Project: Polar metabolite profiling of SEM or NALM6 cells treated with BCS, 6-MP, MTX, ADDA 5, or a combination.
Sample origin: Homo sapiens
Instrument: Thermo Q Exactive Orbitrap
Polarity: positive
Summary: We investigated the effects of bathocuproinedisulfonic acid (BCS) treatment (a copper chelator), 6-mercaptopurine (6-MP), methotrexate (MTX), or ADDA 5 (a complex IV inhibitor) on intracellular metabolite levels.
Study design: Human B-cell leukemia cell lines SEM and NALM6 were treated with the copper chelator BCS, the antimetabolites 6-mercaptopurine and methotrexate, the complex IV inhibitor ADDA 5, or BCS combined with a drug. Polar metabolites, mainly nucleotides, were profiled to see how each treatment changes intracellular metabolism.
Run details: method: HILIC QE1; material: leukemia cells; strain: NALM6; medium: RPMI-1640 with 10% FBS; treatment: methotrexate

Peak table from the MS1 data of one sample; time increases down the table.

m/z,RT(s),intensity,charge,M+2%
395.161,520,1.9e5,-,-
427.105,520,1.9e5,-,-
194.117,520,1.8e5,-,-
251.185,520,1.5e5,-,-
211.071,520,1.5e5,-,-
388.134,520,1.4e5,-,-
253.118,520,1.3e5,-,-
165.065,520,9.3e4,-,-
184.060,522,5.0e5,-,-
660.146,522,4.7e5,-,-
184.090,522,4.3e5,-,-
237.108,522,3.0e5,-,-
166.026,522,2.4e5,-,-
421.108,522,2.2e5,-,-
584.144,522,2.0e5,-,-
222.097,522,1.9e5,-,-
682.127,522,1.7e5,-,-
140.010,522,1.5e5,-,-
240.107,522,1.3e5,-,-
159.076,522,9.8e4,-,-
136.060,523,5.6e5,-,-
242.126,523,4.8e5,-,-
181.090,523,4.5e5,-,-
184.141,523,2.7e5,-,-
451.106,523,1.1e5,-,-
189.196,523,1.0e5,-,-
141.138,523,9.9e4,-,-
244.081,525,1.5e5,-,-
220.081,526,7.7e5,-,-
345.105,526,3.7e5,-,-
149.082,526,2.6e5,-,-
370.167,526,2.6e5,-,-
710.116,526,2.2e5,-,-
139.987,526,2.1e5,-,-
311.050,526,2.0e5,-,-
376.098,526,2.0e5,-,-
340.027,526,1.7e5,-,-
215.066,526,1.6e5,-,-
361.123,526,1.4e5,-,-
304.102,526,1.3e5,-,-
